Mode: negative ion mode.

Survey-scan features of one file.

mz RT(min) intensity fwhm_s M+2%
165.889 10.49 7.1e0 8 -
297.796 10.49 6.1e0 9 -
190.882 10.51 2.0e1 32 -
317.747 10.51 1.3e1 16 -
504.701 10.51 1.0e1 7 -
308.772 10.53 2.7e1 4 -
238.859 10.53 1.5e1 8 -
348.813 10.53 1.3e1 8 -
192.882 10.53 1.3e1 8 -
304.777 10.54 3.1e1 10 -
174.892 10.54 1.5e1 9 -
118.916 10.54 7.8e0 8 -
144.889 10.56 3.6e1 22 -
429.786 10.56 2.7e1 9 -
220.826 10.56 2.2e1 14 -
166.882 10.56 1.8e1 13 -
248.932 10.56 1.4e1 7 -
100.928 10.58 3.0e1 58 -
320.743 10.58 2.1e1 7 -
243.850 10.58 2.0e1 13 -
264.799 10.58 1.7e1 8 -
764.556 10.58 8.1e0 7 -
362.715 10.59 1.9e1 14 -
163.884 10.59 1.3e1 9 -
365.719 10.59 1.2e1 7 -
342.840 10.61 2.3e1 12 -
527.698 10.61 1.4e1 10 -
180.931 10.61 1.2e1 7 -
274.804 10.61 1.2e1 5 -
254.831 10.61 1.1e1 7 -
620.637 10.61 8.1e0 10 -
305.770 10.63 2.5e1 16 -
188.881 10.63 1.2e1 9 -
237.861 10.63 1.2e1 7 -
180.934 10.63 1.1e1 14 -
344.834 10.65 3.6e1 9 -
496.702 10.65 2.1e1 14 -
534.677 10.65 8.1e0 8 -
307.773 10.66 2.4e1 11 -
146.921 10.66 1.9e1 16 -
222.816 10.66 1.4e1 9 -
431.774 10.66 1.3e1 14 -
242.857 10.68 3.5e1 8 -
236.861 10.68 1.2e1 14 -
102.965 10.70 1.5e1 14 -
392.789 10.70 1.3e1 8 -
300.780 10.71 2.1e1 4 -
319.739 10.71 1.6e1 15 -
494.720 10.71 1.5e1 10 -
427.782 10.71 1.1e1 13 -
145.891 10.73 2.2e1 26 -
638.707 10.73 8.1e0 14 -
208.861 10.73 6.1e0 10 -
246.848 10.76 3.0e1 13 -
418.783 10.76 2.3e1 14 -
178.842 10.76 1.7e1 11 -
123.963 10.76 7.1e0 11 -
302.773 10.78 2.9e1 15 -
529.692 10.78 1.7e1 8 -
430.784 10.78 1.6e1 12 -
250.845 10.78 9.7e0 5 -
270.856 10.80 3.1e1 8 -
176.850 10.80 2.1e1 13 -
319.746 10.80 1.7e1 6 -
112.981 10.80 1.2e1 29 -
326.820 10.80 9.6e0 14 -
348.816 10.80 8.1e0 9 -
174.857 10.82 3.0e1 42 -
259.813 10.82 2.1e1 26 -
296.787 10.82 1.3e1 10 -
206.868 10.82 1.2e1 11 -
240.858 10.83 3.5e1 20 -
137.001 10.83 1.9e1 9 -
167.965 10.83 7.1e0 5 -
308.774 10.85 2.3e1 5 -
486.661 10.85 8.2e0 9 -
344.846 10.87 2.7e1 9 -
184.890 10.87 1.9e1 7 -
186.881 10.87 1.0e1 6 -
140.893 10.88 2.7e1 24 -
303.777 10.88 1.7e1 9 -
496.713 10.88 1.5e1 13 -
243.852 10.88 1.4e1 6 -
143.893 10.90 3.0e1 45 -
260.812 10.92 2.3e1 7 -
340.843 10.93 3.0e1 13 -
256.821 10.93 2.0e1 10 -
238.859 10.93 1.7e1 7 -
390.788 10.93 1.6e1 7 -
176.854 10.95 1.8e1 17 -
180.934 10.95 1.1e1 12 -
114.929 10.95 6.1e0 7 -
222.847 10.97 1.3e1 14 -
118.922 10.97 1.2e1 19 -
402.796 10.97 1.2e1 8 -
265.136 10.99 1.4e1 20 -
187.886 10.99 1.4e1 5 -
366.740 10.99 1.3e1 7 -
192.881 10.99 1.2e1 16 -
309.775 11.00 2.2e1 8 -
166.885 11.00 1.9e1 22 -
430.776 11.00 1.4e1 6 -
188.880 11.00 1.3e1 18 -
308.768 11.02 3.6e1 7 -
244.846 11.02 3.2e1 9 -
531.693 11.02 2.2e1 8 -
148.899 11.04 2.0e1 16 -
236.857 11.04 1.4e1 10 -
208.865 11.04 1.2e1 6 -
136.883 11.04 9.1e0 7 -
310.772 11.05 1.7e1 8 -
175.865 11.05 1.3e1 8 -
217.819 11.05 9.7e0 13 -
278.764 11.05 7.1e0 8 -
302.780 11.07 2.5e1 11 -
401.792 11.07 2.2e1 7 -
187.879 11.07 1.6e1 8 -
240.855 11.09 2.9e1 38 -
303.772 11.09 1.3e1 8 -
250.855 11.09 9.1e0 8 -
270.855 11.10 3.5e1 17 -
429.789 11.10 2.4e1 11 -
320.746 11.10 1.8e1 8 -
102.963 11.12 2.4e1 3 -
174.892 11.12 1.6e1 8 -
182.929 11.12 1.5e1 11 -
204.880 11.14 1.5e1 17 -
146.923 11.14 1.5e1 7 -
117.923 11.19 2.4e1 26 -
242.896 11.19 1.2e1 8 -
136.888 11.19 1.0e1 10 -
260.806 11.21 1.9e1 6 -
174.889 11.21 1.9e1 27 -
503.720 11.21 1.6e1 14 -
444.696 11.21 1.2e1 12 -
214.824 11.21 1.1e1 14 -
123.964 11.21 7.1e0 10 -
270.857 11.22 3.0e1 28 -
564.302 11.22 1.9e1 8 -
457.781 11.22 1.4e1 17 -
296.857 11.22 1.4e1 12 -
340.848 11.24 2.5e1 39 -
303.768 11.24 1.8e1 11 -
198.890 11.24 1.4e1 22 -
158.933 11.24 1.4e1 9 -
261.806 11.24 1.3e1 5 -
257.816 11.24 1.2e1 8 -
220.824 11.26 1.8e1 12 -
148.899 11.27 1.5e1 7 -
484.688 11.27 1.4e1 8 -
112.983 11.27 1.0e1 7 -
359.710 11.27 7.7e0 8 -
137.004 11.29 1.9e1 25 -
238.858 11.29 1.5e1 11 -
187.876 11.29 9.1e0 7 -
102.933 11.31 3.4e1 39 -
429.794 11.33 2.7e1 15 -
258.817 11.33 2.2e1 10 -
176.850 11.33 1.6e1 11 -
320.747 11.33 1.5e1 12 -
188.881 11.33 1.4e1 11 -
124.961 11.33 7.8e0 9 -
202.887 11.34 3.7e1 35 -
190.879 11.34 1.9e1 11 -
165.890 11.34 8.1e0 6 -
342.837 11.36 2.2e1 16 -
178.847 11.36 1.6e1 11 -
180.936 11.36 1.1e1 11 -
104.926 11.38 1.8e1 22 -
296.784 11.38 1.7e1 9 -
420.778 11.38 1.0e1 11 -
136.884 11.38 9.6e0 11 -
248.925 11.38 7.3e0 5 -
117.921 11.39 2.4e1 6 -
166.878 11.39 2.1e1 7 -
446.700 11.39 1.4e1 10 -
174.895 11.39 1.4e1 9 -
243.850 11.39 1.3e1 8 -
158.935 11.39 1.3e1 13 -
261.808 11.39 1.1e1 12 -
304.776 11.41 3.2e1 7 -
176.847 11.41 2.4e1 5 -
265.138 11.43 1.8e1 17 -
148.895 11.43 1.5e1 6 -
192.876 11.43 1.4e1 10 -
260.807 11.44 2.7e1 6 -
305.773 11.44 2.0e1 28 -
140.894 11.44 2.0e1 89 -
182.926 11.44 9.9e0 9 -
302.780 11.48 2.7e1 10 -
308.775 11.48 2.2e1 8 -
321.742 11.48 1.3e1 18 -
237.859 11.48 9.7e0 7 -
598.673 11.48 9.1e0 9 -
102.962 11.50 1.9e1 15 -
401.795 11.50 1.8e1 26 -
429.788 11.51 2.4e1 7 -
174.855 11.53 3.3e1 15 -
297.145 11.53 1.5e1 13 -
245.806 11.53 1.3e1 8 -
184.884 11.53 1.2e1 8 -
298.860 11.53 6.1e0 9 -
202.883 11.55 3.1e1 6 -
488.761 11.55 1.7e1 7 -
675.583 11.55 9.1e0 12 -
143.890 11.56 2.4e1 7 -
218.819 11.56 1.3e1 8 -
475.785 11.56 1.0e1 16 -
180.932 11.56 7.6e0 6 -
137.007 11.58 2.0e1 7 -
190.882 11.58 1.7e1 17 -
246.850 11.60 2.7e1 11 -
206.871 11.60 1.4e1 6 -
144.891 11.61 2.8e1 30 -
307.778 11.61 1.9e1 6 -
264.809 11.61 1.6e1 6 -
320.748 11.63 2.2e1 7 -
188.877 11.63 1.8e1 11 -
187.880 11.63 1.4e1 7 -
134.888 11.63 1.2e1 22 -
166.890 11.63 1.1e1 11 -
217.828 11.63 9.7e0 7 -
201.883 11.65 1.9e1 17 -
163.883 11.67 1.6e1 12 -
308.765 11.67 1.5e1 10 -
530.709 11.67 1.1e1 8 -
174.857 11.68 3.0e1 12 -
174.893 11.68 1.3e1 13 -
495.711 11.68 6.8e0 9 -
202.886 11.70 3.5e1 13 -
266.137 11.70 2.1e1 14 -
337.195 11.70 1.3e1 22 -
248.852 11.70 1.1e1 8 -
208.864 11.70 9.1e0 8 -
642.647 11.70 9.1e0 9 -
240.855 11.72 2.6e1 9 -
199.841 11.72 9.1e0 23 -
270.858 11.73 3.0e1 13 -
304.776 11.73 2.4e1 16 -
320.743 11.75 1.9e1 9 -
118.890 11.75 1.0e1 8 -
484.677 11.75 9.1e0 8 -
561.654 11.75 8.1e0 11 -
145.893 11.77 1.7e1 9 -
142.888 11.77 1.6e1 10 -
250.859 11.77 1.2e1 8 -
204.878 11.78 1.9e1 14 -
529.699 11.78 1.4e1 5 -
123.962 11.78 1.0e1 12 -
167.968 11.78 1.0e1 7 -
470.678 11.78 8.1e0 9 -
134.888 11.78 8.1e0 26 -
166.886 11.80 1.2e1 13 -
271.856 11.80 1.2e1 8 -
464.689 11.80 8.1e0 7 -
238.856 11.82 1.9e1 15 -
305.771 11.82 1.6e1 12 -
219.819 11.82 1.0e1 13 -
299.774 11.84 8.1e0 10 -
298.862 11.84 7.1e0 5 -
220.825 11.85 1.5e1 7 -
505.700 11.85 7.1e0 8 -
626.643 11.85 7.1e0 9 -
137.002 11.87 1.9e1 36 -
204.883 11.87 1.6e1 16 -
236.862 11.87 1.1e1 9 -
136.887 11.87 1.1e1 24 -
429.787 11.89 2.4e1 21 -
264.809 11.89 1.2e1 9 -
671.577 11.89 7.1e0 10 -
312.771 11.90 9.1e0 5 -
117.924 11.92 1.8e1 13 -
102.959 11.92 1.7e1 6 -
401.789 11.92 1.7e1 13 -
492.722 11.92 1.7e1 8 -
362.700 11.92 8.1e0 15 -
148.901 11.94 1.7e1 14 -
101.930 11.94 1.4e1 11 -
188.882 11.94 1.1e1 7 -
297.135 11.94 1.0e1 8 -
176.853 11.95 2.3e1 19 -
240.861 11.95 2.1e1 12 -
431.788 11.95 1.2e1 9 -
146.920 11.97 1.3e1 9 -
182.933 11.97 1.1e1 10 -
330.811 11.97 8.1e0 9 -
264.897 11.97 6.1e0 7 -
104.925 11.99 1.2e1 8 -
457.771 12.01 1.2e1 5 -
300.771 12.02 1.6e1 10 -
144.918 12.02 1.1e1 9 -
245.855 12.02 1.0e1 15 -
146.892 12.04 3.0e1 13 -
128.922 12.04 5.9e0 4 -
120.888 12.04 4.1e0 7 -
174.857 12.06 3.4e1 47 -
146.896 12.06 3.0e1 17 -
531.696 12.06 1.9e1 6 -
118.922 12.06 1.8e1 24 -
485.274 12.06 1.6e1 10 -
278.753 12.06 5.7e0 11 -
186.928 12.06 5.1e0 6 -
342.841 12.07 1.9e1 10 -
142.890 12.07 1.3e1 6 -
245.808 12.07 1.3e1 10 -
324.739 12.07 9.2e0 19 -
102.962 12.09 1.9e1 19 -
204.883 12.09 1.5e1 6 -
444.702 12.09 8.2e0 7 -
270.855 12.11 2.5e1 44 -
148.896 12.11 2.1e1 7 -
529.700 12.11 1.5e1 5 -
180.936 12.11 1.5e1 5 -
457.782 12.12 1.3e1 9 -
254.830 12.12 1.2e1 9 -
540.312 12.12 1.2e1 11 -
160.929 12.12 8.3e0 11 -
630.613 12.12 8.1e0 8 -
124.965 12.12 7.1e0 17 -
245.849 12.14 1.0e1 6 -
342.846 12.16 2.4e1 14 -
304.776 12.16 2.1e1 21 -
145.894 12.16 2.1e1 8 -
308.765 12.16 1.8e1 13 -
238.860 12.16 1.4e1 14 -
408.745 12.16 8.4e0 8 -
101.924 12.16 7.4e0 10 -
429.792 12.18 2.9e1 14 -
104.928 12.18 1.3e1 19 -
262.810 12.19 1.7e1 9 -
564.690 12.19 1.7e1 13 -
305.779 12.19 1.6e1 10 -
180.930 12.19 1.2e1 7 -
146.893 12.21 3.0e1 16 -
104.925 12.21 1.6e1 37 -
188.880 12.21 1.4e1 16 -
311.159 12.21 8.1e0 19 -
102.932 12.23 2.9e1 38 -
527.699 12.23 1.3e1 10 -
237.861 12.23 1.1e1 10 -
250.938 12.23 7.1e0 9 -
100.929 12.24 3.8e1 68 -
144.885 12.24 3.0e1 8 -
256.820 12.24 1.9e1 6 -
190.880 12.24 1.7e1 21 -
265.138 12.24 1.1e1 10 -
429.785 12.26 2.6e1 5 -
206.867 12.26 1.4e1 10 -
201.888 12.28 1.9e1 10 -
300.849 12.28 1.3e1 10 -
173.886 12.28 1.1e1 8 -
651.648 12.28 1.1e1 7 -
101.963 12.29 2.3e1 42 -
530.698 12.29 1.3e1 10 -
360.720 12.29 1.0e1 9 -
486.278 12.29 9.1e0 19 -
192.923 12.29 9.1e0 6 -
486.692 12.29 8.7e0 10 -
208.867 12.29 7.1e0 9 -
148.901 12.31 2.2e1 7 -
129.925 12.31 1.1e1 17 -
127.923 12.31 6.1e0 5 -
189.849 12.31 6.1e0 10 -
344.843 12.33 2.9e1 23 -
188.880 12.33 1.6e1 3 -
220.820 12.35 1.5e1 14 -
142.888 12.35 1.5e1 6 -
562.691 12.35 8.1e0 8 -
240.853 12.36 2.0e1 11 -
136.886 12.36 1.2e1 24 -
144.889 12.38 3.3e1 14 -
102.931 12.38 2.7e1 31 -
102.960 12.38 1.7e1 9 -
237.868 12.38 1.1e1 6 -
143.892 12.40 2.0e1 9 -
302.774 12.40 1.5e1 18 -
180.936 12.40 1.0e1 16 -
638.671 12.41 1.5e1 9 -
184.888 12.41 1.4e1 10 -
192.885 12.41 1.3e1 6 -
677.603 12.41 1.2e1 8 -
242.813 12.41 8.1e0 5 -
186.884 12.41 7.1e0 11 -
118.892 12.41 7.1e0 8 -
430.785 12.43 1.9e1 6 -
462.639 12.43 4.1e0 11 -
117.924 12.45 2.5e1 32 -
118.921 12.45 1.4e1 30 -
346.819 12.45 1.4e1 9 -
653.628 12.45 7.1e0 6 -
198.890 12.46 2.0e1 48 -
260.809 12.46 1.6e1 14 -
278.216 12.46 8.3e0 9 -
833.469 12.46 8.1e0 9 -
182.931 12.46 8.1e0 5 -
201.884 12.48 2.3e1 34 -
142.886 12.48 1.7e1 10 -
419.169 12.50 2.1e1 8 -
246.855 12.50 1.4e1 6 -
102.965 12.50 1.0e1 6 -
